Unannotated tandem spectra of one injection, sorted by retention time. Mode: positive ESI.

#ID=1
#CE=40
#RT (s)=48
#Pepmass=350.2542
#	M/Z	Rel. Int.
1	82.9852	15.1
2	105.0734	100.0
3	133.1052	81.0
4	143.0887	17.2
5	171.1202	80.4
6	218.1577	16.4
7	258.0414	16.9
8	301.7958	26.9
9	350.2562	53.7

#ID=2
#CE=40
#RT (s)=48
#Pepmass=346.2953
#	M/Z	Rel. Int.
1	51.4617	43.9
2	53.2302	47.9
3	60.3742	53.6
4	65.4199	51.1
5	77.8636	55.0
6	78.1278	52.0
7	79.6388	49.4
8	111.5448	47.0
9	127.2817	49.7
10	301.7972	100.0

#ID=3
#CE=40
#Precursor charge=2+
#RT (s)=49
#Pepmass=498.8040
#	M/Z	Rel. Int.
1	81.0707	49.3
2	84.0816	48.6
3	99.0453	35.0
4	102.0926	20.1
5	123.1168	54.0
6	159.0658	32.0
7	202.1085	19.2
8	216.1235	67.8
9	391.7458	38.8
10	498.8046	100.0

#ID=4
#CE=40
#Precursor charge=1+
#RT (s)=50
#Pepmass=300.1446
#	M/Z	Rel. Int.
1	89.0605	3.4
2	93.0580	8.7
3	106.0658	44.7
4	282.1340	4.9
5	300.1451	100.0

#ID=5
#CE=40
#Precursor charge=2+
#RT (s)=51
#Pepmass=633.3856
#	M/Z	Rel. Int.
1	102.0925	16.9
2	123.1180	15.6
3	145.0502	19.1
4	159.0653	16.7
5	202.1081	35.0
6	216.1234	19.5
7	301.7734	14.1
8	301.8075	15.5
9	533.3377	21.5
10	633.3861	100.0

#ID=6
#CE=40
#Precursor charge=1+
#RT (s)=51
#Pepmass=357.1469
#	M/Z	Rel. Int.
1	90.9779	20.1
2	232.9300	12.1
3	301.7963	15.1
4	357.1470	100.0

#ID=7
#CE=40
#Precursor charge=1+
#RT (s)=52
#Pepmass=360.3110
#	M/Z	Rel. Int.
1	51.5318	54.4
2	147.1962	47.6
3	149.3689	57.8
4	164.5705	54.1
5	169.2867	56.0
6	210.9924	55.5
7	292.5023	50.9
8	301.7949	100.0

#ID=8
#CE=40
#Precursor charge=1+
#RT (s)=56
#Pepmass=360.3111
#	M/Z	Rel. Int.
1	86.0099	67.7
2	88.0225	85.5
3	301.7815	100.0
4	301.8138	79.2

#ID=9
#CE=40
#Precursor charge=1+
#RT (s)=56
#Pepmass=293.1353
#	M/Z	Rel. Int.
1	57.0708	100.0
2	100.0763	6.9
3	101.0604	4.5
4	156.1386	69.2

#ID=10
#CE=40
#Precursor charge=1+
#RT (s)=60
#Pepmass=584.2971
#	M/Z	Rel. Int.
1	81.0710	44.7
2	86.0975	44.5
3	127.0757	56.7
4	133.1096	48.5
5	146.9826	64.4
6	281.1270	39.9
7	301.7978	100.0
8	457.2347	49.6
9	516.3060	73.6

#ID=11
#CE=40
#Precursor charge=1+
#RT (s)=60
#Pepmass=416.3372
#	M/Z	Rel. Int.
1	50.6387	61.4
2	84.1567	75.2
3	103.0923	66.8
4	121.2942	75.6
5	202.4210	70.6
6	233.3282	75.0
7	233.5401	79.6
8	301.7993	100.0

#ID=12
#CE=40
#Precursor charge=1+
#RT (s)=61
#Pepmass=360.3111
#	M/Z	Rel. Int.
1	103.9922	96.2
2	189.5007	86.5
3	263.2031	95.5
4	333.1967	100.0

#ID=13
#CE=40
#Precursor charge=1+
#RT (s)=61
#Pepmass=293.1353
#	M/Z	Rel. Int.
1	57.0709	100.0
2	101.0605	47.3
3	156.1387	70.9

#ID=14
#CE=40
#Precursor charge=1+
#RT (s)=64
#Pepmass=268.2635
#	M/Z	Rel. Int.
1	55.0553	14.2
2	56.0504	10.2
3	57.0709	7.6
4	67.0554	11.4
5	69.0708	13.7
6	81.0708	9.7
7	95.0864	7.9
8	238.2533	10.7
9	250.2526	13.4
10	268.2637	100.0

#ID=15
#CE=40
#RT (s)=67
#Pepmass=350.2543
#	M/Z	Rel. Int.
1	87.0637	17.5
2	105.0737	88.5
3	133.1050	80.1
4	135.0843	24.9
5	138.0135	14.4
6	143.0892	17.0
7	171.1201	100.0
8	218.1568	14.6
9	301.7997	18.5
10	350.2543	56.2

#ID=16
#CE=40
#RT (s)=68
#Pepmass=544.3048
#	M/Z	Rel. Int.
1	60.0818	6.6
2	71.0739	3.3
3	86.0973	30.6
4	125.0004	18.7
5	146.9823	8.7
6	184.0739	100.0
7	485.2303	4.4
8	544.3095	3.1

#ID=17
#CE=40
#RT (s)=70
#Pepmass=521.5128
#	M/Z	Rel. Int.
1	60.0818	5.1
2	86.0972	28.6
3	104.1080	3.3
4	125.0004	22.5
5	184.0736	100.0
6	185.0776	16.3
7	264.2694	3.8
8	265.2736	6.0
9	301.7850	3.8
10	521.5130	9.3

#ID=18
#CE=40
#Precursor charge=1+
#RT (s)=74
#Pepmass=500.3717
#	M/Z	Rel. Int.
1	60.0819	8.3
2	102.1285	100.0
3	301.8040	4.2

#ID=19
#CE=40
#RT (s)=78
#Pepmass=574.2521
#	M/Z	Rel. Int.
1	86.0973	19.0
2	90.9773	24.2
3	124.9382	22.4
4	125.0006	12.5
5	167.9804	32.2
6	184.0736	52.3
7	185.0769	17.5
8	463.2224	26.2
9	528.2467	22.8
10	574.2539	100.0

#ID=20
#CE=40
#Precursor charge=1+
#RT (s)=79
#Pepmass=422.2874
#	M/Z	Rel. Int.
1	60.0818	11.2
2	62.9125	6.3
3	102.1286	100.0
4	301.8023	10.3

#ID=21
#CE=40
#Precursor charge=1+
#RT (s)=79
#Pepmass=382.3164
#	M/Z	Rel. Int.
1	50.2606	28.4
2	70.8046	28.8
3	98.6381	30.9
4	102.7986	33.7
5	113.8212	30.8
6	272.3911	30.3
7	301.7859	100.0

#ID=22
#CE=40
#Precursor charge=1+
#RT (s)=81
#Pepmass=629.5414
#	M/Z	Rel. Int.
1	131.9536	27.3
2	301.7920	47.6
3	399.7961	28.5
4	629.5411	100.0

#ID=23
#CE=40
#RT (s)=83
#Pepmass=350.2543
#	M/Z	Rel. Int.
1	56.0506	16.1
2	105.0740	100.0
3	107.0534	19.3
4	115.0945	20.0
5	133.1043	79.9
6	143.0896	15.9
7	151.0979	14.2
8	171.1200	89.4
9	218.1576	28.1
10	350.2555	45.4

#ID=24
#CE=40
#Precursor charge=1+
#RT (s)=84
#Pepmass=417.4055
#	M/Z	Rel. Int.
1	51.5108	56.6
2	81.0708	63.3
3	121.2729	54.6
4	268.3885	51.7
5	301.7935	100.0
6	354.3368	67.2
7	377.6257	58.2

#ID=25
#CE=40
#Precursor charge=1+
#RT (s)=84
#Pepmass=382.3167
#	M/Z	Rel. Int.
1	52.1084	49.0
2	121.3447	46.1
3	141.9227	50.3
4	183.6071	56.0
5	301.8045	100.0

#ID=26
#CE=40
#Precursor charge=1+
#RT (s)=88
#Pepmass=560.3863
#	M/Z	Rel. Int.
1	57.0708	4.5
2	74.0973	100.0

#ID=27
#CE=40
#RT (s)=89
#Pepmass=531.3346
#	M/Z	Rel. Int.
1	52.9266	32.2
2	59.0274	59.0
3	60.0816	31.0
4	184.0743	40.3
5	271.1451	28.6
6	301.7693	29.3
7	301.8055	76.3
8	487.2906	32.2
9	515.2372	42.2
10	531.3372	100.0

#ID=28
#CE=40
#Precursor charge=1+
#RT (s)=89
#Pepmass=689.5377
#	M/Z	Rel. Int.
1	60.0817	6.1
2	102.1285	100.0
3	116.1441	6.1

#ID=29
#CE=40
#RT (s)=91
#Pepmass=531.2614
#	M/Z	Rel. Int.
1	65.0769	3.1
2	86.0976	3.8
3	89.1264	2.9
4	107.9130	3.1
5	184.0737	6.0
6	250.0363	2.7
7	301.7914	10.4
8	519.2150	3.2
9	531.2616	100.0

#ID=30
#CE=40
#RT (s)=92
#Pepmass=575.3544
#	M/Z	Rel. Int.
1	88.1129	100.0
2	89.1162	17.0
3	184.0736	7.2

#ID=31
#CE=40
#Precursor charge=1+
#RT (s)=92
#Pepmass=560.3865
#	M/Z	Rel. Int.
1	57.0708	5.5
2	74.0973	100.0

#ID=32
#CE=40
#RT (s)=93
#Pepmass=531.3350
#	M/Z	Rel. Int.
1	52.9817	38.4
2	116.1278	48.2
3	121.0639	46.9
4	162.1994	49.3
5	191.9604	40.1
6	201.9957	43.0
7	301.7915	100.0
8	302.1469	42.2
9	417.9073	52.7
10	531.3384	77.4

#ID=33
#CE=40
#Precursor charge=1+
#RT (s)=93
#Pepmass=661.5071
#	M/Z	Rel. Int.
1	74.0973	5.1
2	88.1129	100.0
3	102.1285	10.3

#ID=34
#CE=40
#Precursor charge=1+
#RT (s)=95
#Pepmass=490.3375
#	M/Z	Rel. Int.
1	52.5265	3.7
2	71.0865	4.0
3	88.1130	100.0
4	122.3148	3.1
5	149.7183	3.9
6	155.5476	3.3
7	301.7858	6.8

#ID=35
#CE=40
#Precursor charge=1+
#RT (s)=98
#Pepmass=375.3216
#	M/Z	Rel. Int.
1	57.0712	50.8
2	241.9552	25.0
3	263.0483	100.0
4	283.1191	27.7
5	301.7880	51.8
6	316.8934	23.9
7	319.1102	71.0

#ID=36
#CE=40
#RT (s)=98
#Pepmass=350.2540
#	M/Z	Rel. Int.
1	56.0505	16.3
2	105.0737	74.2
3	133.1048	75.2
4	135.0843	22.6
5	143.0891	20.0
6	151.0978	15.6
7	171.1201	100.0
8	218.1573	19.3
9	301.7920	21.5
10	350.2550	37.0

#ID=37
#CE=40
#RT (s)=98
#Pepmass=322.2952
#	M/Z	Rel. Int.
1	57.0709	85.0
2	71.0863	35.6
3	85.1019	46.2
4	88.1125	34.6
5	89.0604	100.0
6	151.0969	54.4
7	160.1109	34.7
8	267.2797	31.0
9	301.7866	32.5
10	305.2600	79.3

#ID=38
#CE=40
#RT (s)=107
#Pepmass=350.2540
#	M/Z	Rel. Int.
1	56.0505	14.3
2	77.0427	13.9
3	105.0736	94.1
4	107.0529	16.3
5	133.1047	57.3
6	151.0963	15.0
7	171.1205	100.0
8	218.1573	21.7
9	301.8048	36.0
10	350.2542	46.1

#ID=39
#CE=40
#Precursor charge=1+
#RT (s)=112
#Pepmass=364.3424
#	M/Z	Rel. Int.
1	73.9789	54.2
2	88.1130	77.0
3	89.0606	83.0
4	90.9812	53.3
5	126.0408	60.9
6	151.0976	91.7
7	301.7940	100.0

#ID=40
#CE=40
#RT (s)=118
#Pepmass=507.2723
#	M/Z	Rel. Int.
1	86.0975	2.9
2	104.1077	2.6
3	105.1112	1.1
4	125.0008	3.0
5	215.7750	1.3
6	301.7879	4.1
7	320.7694	1.4
8	507.2740	100.0

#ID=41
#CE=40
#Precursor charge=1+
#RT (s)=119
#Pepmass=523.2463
#	M/Z	Rel. Int.
1	104.1075	4.2
2	125.0020	4.1
3	163.1392	4.7
4	184.0754	9.5
5	265.2639	4.4
6	301.7724	8.4
7	301.8091	9.5
8	346.9715	5.2
9	453.4923	4.6
10	523.2473	100.0

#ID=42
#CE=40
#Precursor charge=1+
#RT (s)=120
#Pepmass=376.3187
#	M/Z	Rel. Int.
1	94.9147	3.3
2	147.9907	3.0
3	367.8705	3.5
4	376.3198	100.0

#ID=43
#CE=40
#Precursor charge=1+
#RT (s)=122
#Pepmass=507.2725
#	M/Z	Rel. Int.
1	86.0973	2.0
2	215.7937	2.8
3	259.2281	2.6
4	301.7918	6.5
5	451.8417	2.1
6	507.2744	100.0

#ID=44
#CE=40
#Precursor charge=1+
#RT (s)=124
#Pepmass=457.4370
#	M/Z	Rel. Int.
1	67.8761	10.2
2	88.1128	100.0
3	93.3314	10.7
4	107.4811	11.0
5	161.5175	9.4
6	186.8573	10.5
7	238.3789	10.0
8	301.7952	35.4

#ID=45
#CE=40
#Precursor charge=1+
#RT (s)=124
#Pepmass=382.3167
#	M/Z	Rel. Int.
1	61.7305	27.3
2	85.4204	24.1
3	100.7792	21.8
4	120.3651	22.9
5	176.0872	31.8
6	200.7416	29.3
7	215.5260	36.1
8	301.7870	100.0

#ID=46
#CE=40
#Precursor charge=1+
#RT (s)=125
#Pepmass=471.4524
#	M/Z	Rel. Int.
1	85.1022	14.7
2	102.1282	100.0
3	106.8500	10.3
4	301.7783	14.2

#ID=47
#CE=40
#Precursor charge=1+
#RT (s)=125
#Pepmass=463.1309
#	M/Z	Rel. Int.
1	73.0474	24.4
2	91.0583	21.9
3	214.9326	19.1
4	223.0648	41.7
5	225.0442	100.0
6	267.0013	23.6
7	281.0505	24.6
8	283.0303	26.6
9	299.0624	72.1
10	301.8020	24.8

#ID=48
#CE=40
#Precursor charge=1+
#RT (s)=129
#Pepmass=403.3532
#	M/Z	Rel. Int.
1	53.1078	62.0
2	99.9935	51.7
3	139.0864	51.8
4	155.6032	60.9
5	171.6572	60.4
6	196.7528	60.0
7	301.7875	100.0

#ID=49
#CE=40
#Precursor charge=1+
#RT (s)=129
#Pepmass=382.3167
#	M/Z	Rel. Int.
1	65.7574	40.0
2	72.7260	39.5
3	271.3115	49.4
4	301.7911	100.0
5	358.9529	47.4

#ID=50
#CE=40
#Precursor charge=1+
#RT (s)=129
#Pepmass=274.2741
#	M/Z	Rel. Int.
1	57.0710	4.2
2	70.0663	10.3
3	88.0767	9.9
4	106.0870	9.0
5	117.1472	4.1
6	274.2742	100.0

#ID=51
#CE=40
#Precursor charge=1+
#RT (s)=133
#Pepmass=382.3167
#	M/Z	Rel. Int.
1	86.0148	32.7
2	99.9054	26.3
3	153.0387	26.0
4	301.7888	100.0

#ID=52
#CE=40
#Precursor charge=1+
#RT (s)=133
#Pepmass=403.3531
#	M/Z	Rel. Int.
1	89.9715	52.9
2	301.7956	100.0
3	323.0076	56.8
4	389.1157	62.8

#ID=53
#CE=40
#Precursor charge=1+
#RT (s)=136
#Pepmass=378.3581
#	M/Z	Rel. Int.
1	102.1285	100.0
2	172.1101	77.8
3	301.8058	97.0
4	369.7407	86.6

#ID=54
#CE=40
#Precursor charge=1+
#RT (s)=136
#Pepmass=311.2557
#	M/Z	Rel. Int.
1	50.9756	9.0
2	66.0658	8.4
3	279.3398	8.2
4	301.8047	9.5
5	311.2560	100.0

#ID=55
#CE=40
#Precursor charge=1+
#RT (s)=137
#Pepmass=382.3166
#	M/Z	Rel. Int.
1	143.0838	27.7
2	163.9728	32.3
3	223.0455	32.4
4	286.2467	28.8
5	301.7855	100.0
6	301.8212	40.3

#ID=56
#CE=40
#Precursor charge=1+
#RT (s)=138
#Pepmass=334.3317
#	M/Z	Rel. Int.
1	261.2509	27.5
2	301.7864	100.0

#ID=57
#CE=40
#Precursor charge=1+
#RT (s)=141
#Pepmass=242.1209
#	M/Z	Rel. Int.
1	71.8782	3.9
2	106.0658	63.5
3	220.8351	4.6
4	242.1210	100.0

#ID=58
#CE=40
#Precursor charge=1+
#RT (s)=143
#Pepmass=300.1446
#	M/Z	Rel. Int.
1	93.0579	8.4
2	106.0659	40.1
3	282.1351	4.5
4	282.2801	3.1
5	300.1451	100.0

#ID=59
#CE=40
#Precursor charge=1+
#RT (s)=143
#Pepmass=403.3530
#	M/Z	Rel. Int.
1	118.0725	55.3
2	183.0460	57.2
3	301.7794	100.0
4	392.0886	73.0

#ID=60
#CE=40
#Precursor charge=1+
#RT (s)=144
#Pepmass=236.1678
#	M/Z	Rel. Int.
1	56.0506	37.8
2	104.0715	100.0
3	209.8371	14.5
4	236.1681	35.2

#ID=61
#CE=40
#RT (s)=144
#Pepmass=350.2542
#	M/Z	Rel. Int.
1	105.0739	60.2
2	107.0532	15.9
3	133.1049	67.7
4	135.0837	14.2
5	151.0967	19.2
6	171.1202	100.0
7	218.1576	17.7
8	274.9653	13.7
9	301.8018	27.2
10	350.2551	41.2

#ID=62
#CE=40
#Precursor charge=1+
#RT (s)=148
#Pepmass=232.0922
#	M/Z	Rel. Int.
1	59.3688	5.9
2	118.4200	6.2
3	212.2691	6.5
4	232.0925	100.0

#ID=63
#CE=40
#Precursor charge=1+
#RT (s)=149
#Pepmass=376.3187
#	M/Z	Rel. Int.
1	60.9764	6.5
2	163.9221	6.4
3	206.0139	6.1
4	301.7764	8.8
5	301.8070	8.6
6	376.3195	100.0

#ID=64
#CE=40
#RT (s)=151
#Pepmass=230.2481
#	M/Z	Rel. Int.
1	230.2485	100.0
2	301.7879	21.8
3	521.3961	16.5
4	1987.5887	18.2

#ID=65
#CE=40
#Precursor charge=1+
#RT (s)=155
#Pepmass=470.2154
#	M/Z	Rel. Int.
1	81.0708	6.5
2	149.0026	6.1
3	166.9226	14.1
4	198.0466	14.1
5	198.9490	16.9
6	199.0545	13.4
7	200.0615	6.5
8	301.7743	13.7
9	335.1802	100.0
10	470.2162	65.7

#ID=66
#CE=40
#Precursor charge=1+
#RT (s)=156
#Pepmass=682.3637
#	M/Z	Rel. Int.
1	57.0708	33.6
2	83.0502	65.9
3	147.1176	40.1
4	301.7698	34.1
5	301.8049	63.9
6	337.0248	87.5
7	393.0826	38.9
8	443.2413	33.3
9	581.2458	48.1
10	637.3030	100.0

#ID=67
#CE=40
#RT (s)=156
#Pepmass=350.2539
#	M/Z	Rel. Int.
1	56.0507	18.8
2	105.0736	94.5
3	107.0532	16.2
4	133.1048	82.0
5	143.0896	21.6
6	151.0972	20.7
7	171.1204	100.0
8	218.1575	33.0
9	301.7903	16.4
10	350.2559	48.8

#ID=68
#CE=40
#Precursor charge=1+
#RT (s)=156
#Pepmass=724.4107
#	M/Z	Rel. Int.
1	88.1129	100.0
2	301.7911	5.3

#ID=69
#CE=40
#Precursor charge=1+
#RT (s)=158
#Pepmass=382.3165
#	M/Z	Rel. Int.
1	54.1386	33.0
2	301.7846	100.0

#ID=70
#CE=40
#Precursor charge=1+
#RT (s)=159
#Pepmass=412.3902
#	M/Z	Rel. Int.
1	59.0613	100.0
2	113.0604	3.8
3	301.7839	8.4

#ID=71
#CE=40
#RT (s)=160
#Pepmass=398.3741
#	M/Z	Rel. Int.
1	53.9663	51.4
2	53.9697	53.3
3	131.9240	63.1
4	301.7781	100.0

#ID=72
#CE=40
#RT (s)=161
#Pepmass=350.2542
#	M/Z	Rel. Int.
1	89.0608	11.0
2	105.0737	92.1
3	107.0531	12.5
4	133.1047	67.2
5	135.0842	17.0
6	143.0892	21.8
7	171.1207	100.0
8	179.8306	12.2
9	218.1576	20.6
10	350.2539	35.2

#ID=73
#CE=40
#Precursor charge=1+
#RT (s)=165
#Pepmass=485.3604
#	M/Z	Rel. Int.
1	102.1284	14.6
2	269.8616	7.9
3	301.7881	14.2
4	335.0200	9.0
5	430.1965	8.3
6	485.3619	100.0

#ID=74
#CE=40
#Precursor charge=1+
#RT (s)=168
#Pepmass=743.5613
#	M/Z	Rel. Int.
1	179.9074	9.7
2	194.8036	9.9
3	301.7772	12.2
4	466.7478	11.1
5	614.8480	10.4
6	743.5605	100.0

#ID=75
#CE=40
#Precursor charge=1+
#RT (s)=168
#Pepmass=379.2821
#	M/Z	Rel. Int.
1	52.6392	11.2
2	54.1630	10.2
3	65.3355	11.2
4	67.2338	10.0
5	79.1641	10.2
6	215.3741	14.5
7	301.7758	22.5
8	379.2827	100.0

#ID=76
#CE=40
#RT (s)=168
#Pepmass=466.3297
#	M/Z	Rel. Int.
1	84.0814	27.9
2	294.3155	100.0
3	301.7845	30.7
4	302.3545	20.4
5	312.3264	28.6
6	327.3423	17.6
7	397.2408	20.7
8	448.3197	43.5
9	466.3294	62.5

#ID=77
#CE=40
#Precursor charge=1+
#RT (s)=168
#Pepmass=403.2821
#	M/Z	Rel. Int.
1	50.7803	17.0
2	175.9111	14.8
3	238.3659	15.6
4	292.4726	17.3
5	301.8014	29.6
6	403.2827	100.0

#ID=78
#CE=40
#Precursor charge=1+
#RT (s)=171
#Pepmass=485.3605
#	M/Z	Rel. Int.
1	54.0254	6.1
2	102.1288	12.8
3	301.7866	9.5
4	485.3617	100.0

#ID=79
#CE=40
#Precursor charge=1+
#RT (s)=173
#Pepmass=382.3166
#	M/Z	Rel. Int.
1	88.0507	52.9
2	139.0760	58.1
3	273.3352	52.9
4	293.2083	71.3
5	298.1377	60.7
6	301.7939	100.0
7	302.3600	53.0

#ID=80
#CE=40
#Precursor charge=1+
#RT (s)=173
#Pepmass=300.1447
#	M/Z	Rel. Int.
1	89.0606	3.1
2	93.0579	7.8
3	106.0658	43.4
4	133.0859	2.8
5	300.1449	100.0

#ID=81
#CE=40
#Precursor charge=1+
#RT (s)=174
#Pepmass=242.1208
#	M/Z	Rel. Int.
1	106.0657	67.3
2	174.1884	5.3
3	196.0785	5.7
4	242.1208	100.0

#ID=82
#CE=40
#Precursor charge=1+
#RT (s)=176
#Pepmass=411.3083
#	M/Z	Rel. Int.
1	59.0613	9.0
2	174.0893	8.5
3	301.8031	23.5
4	411.3082	100.0

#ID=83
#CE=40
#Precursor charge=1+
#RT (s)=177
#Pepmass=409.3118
#	M/Z	Rel. Int.
1	81.0193	100.0
2	82.0231	13.1
3	94.0275	36.8
4	221.1747	21.4
5	222.1805	20.6
6	236.1646	12.1
7	250.1793	37.2
8	251.1810	58.1
9	267.1771	27.1
10	301.7953	28.4

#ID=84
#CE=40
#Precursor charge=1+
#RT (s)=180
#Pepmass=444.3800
#	M/Z	Rel. Int.
1	59.0613	100.0

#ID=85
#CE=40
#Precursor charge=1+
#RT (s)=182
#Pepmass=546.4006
#	M/Z	Rel. Int.
1	108.1438	100.0
2	277.1439	96.3
3	301.0339	86.5
4	301.7816	99.5

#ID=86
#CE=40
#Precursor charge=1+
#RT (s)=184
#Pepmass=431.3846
#	M/Z	Rel. Int.
1	55.0553	58.4
2	67.0554	93.6
3	69.0709	93.3
4	73.8861	49.1
5	81.0709	84.5
6	83.0866	97.8
7	95.0864	100.0
8	97.1023	61.8
9	100.0373	46.0
10	301.7806	67.4

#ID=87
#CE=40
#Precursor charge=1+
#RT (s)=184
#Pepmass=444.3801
#	M/Z	Rel. Int.
1	59.0613	100.0

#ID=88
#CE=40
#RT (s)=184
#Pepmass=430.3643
#	M/Z	Rel. Int.
1	52.0546	62.3
2	91.9528	61.6
3	240.2273	74.8
4	311.2965	100.0

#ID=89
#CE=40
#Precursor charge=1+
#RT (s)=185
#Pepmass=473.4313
#	M/Z	Rel. Int.
1	71.0864	4.5
2	88.1129	100.0

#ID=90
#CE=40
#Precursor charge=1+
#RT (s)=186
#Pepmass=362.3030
#	M/Z	Rel. Int.
1	76.9241	3.0
2	252.2452	3.0
3	362.3029	100.0

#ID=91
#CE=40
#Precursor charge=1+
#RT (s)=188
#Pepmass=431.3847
#	M/Z	Rel. Int.
1	157.1803	46.1
2	244.8194	44.3
3	245.0863	59.7
4	296.3607	53.0
5	301.7773	62.2
6	301.8108	100.0
7	412.0223	45.7

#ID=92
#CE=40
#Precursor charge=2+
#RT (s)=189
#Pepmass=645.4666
#	M/Z	Rel. Int.
1	89.0605	100.0
2	117.4180	21.3
3	133.0863	72.2
4	215.6491	25.4
5	288.7437	24.2
6	301.7671	39.8
7	301.8040	63.6
8	764.8847	24.8

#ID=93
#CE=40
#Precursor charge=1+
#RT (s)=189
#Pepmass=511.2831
#	M/Z	Rel. Int.
1	88.1132	3.4
2	142.9389	100.0

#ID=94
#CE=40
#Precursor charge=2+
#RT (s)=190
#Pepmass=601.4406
#	M/Z	Rel. Int.
1	89.0605	100.0
2	133.0862	38.9
3	148.0762	34.9
4	160.6330	33.3
5	278.6813	38.8
6	292.4110	33.5
7	301.7897	42.7
8	421.2020	38.2
9	682.1851	36.9
10	782.6970	34.5

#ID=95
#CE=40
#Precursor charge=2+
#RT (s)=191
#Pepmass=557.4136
#	M/Z	Rel. Int.
1	85.1019	17.5
2	87.0447	21.8
3	89.0606	100.0
4	133.0869	47.3
5	177.1131	24.0
6	207.4213	14.8
7	266.6182	14.0
8	547.9813	14.9
9	719.3284	16.0
10	1001.7212	20.5

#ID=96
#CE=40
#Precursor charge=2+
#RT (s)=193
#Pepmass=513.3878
#	M/Z	Rel. Int.
1	71.0866	14.8
2	87.0448	17.0
3	89.0606	100.0
4	133.0865	54.2
5	142.9396	31.7
6	144.9351	20.0
7	177.1126	25.2
8	230.1005	16.9
9	301.8112	15.4
10	967.9313	14.2

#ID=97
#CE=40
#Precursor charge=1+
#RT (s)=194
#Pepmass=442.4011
#	M/Z	Rel. Int.
1	59.0613	100.0
2	60.9342	5.3
3	88.1127	11.2
4	301.8015	11.0

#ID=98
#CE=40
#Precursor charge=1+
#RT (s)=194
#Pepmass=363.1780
#	M/Z	Rel. Int.
1	57.0707	2.6
2	60.0899	2.2
3	89.0605	5.0
4	90.9773	2.5
5	135.8391	2.6
6	158.9448	2.4
7	195.1218	2.4
8	301.8009	3.9
9	363.1781	100.0

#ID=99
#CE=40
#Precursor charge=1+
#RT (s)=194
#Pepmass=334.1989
#	M/Z	Rel. Int.
1	124.8476	3.0
2	192.0640	3.4
3	301.7969	8.6
4	334.1999	100.0

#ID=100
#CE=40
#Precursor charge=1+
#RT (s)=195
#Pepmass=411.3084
#	M/Z	Rel. Int.
1	101.1385	5.4
2	162.1012	6.2
3	164.1470	5.3
4	301.8073	16.6
5	411.3077	100.0

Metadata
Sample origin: Homo sapiens
Acquired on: Thermo Q Exactive HF hybrid Orbitrap
Time: 4 days
Material: A549 cells
Strain: A549
Treatment: mock infection (DMEM only)
Data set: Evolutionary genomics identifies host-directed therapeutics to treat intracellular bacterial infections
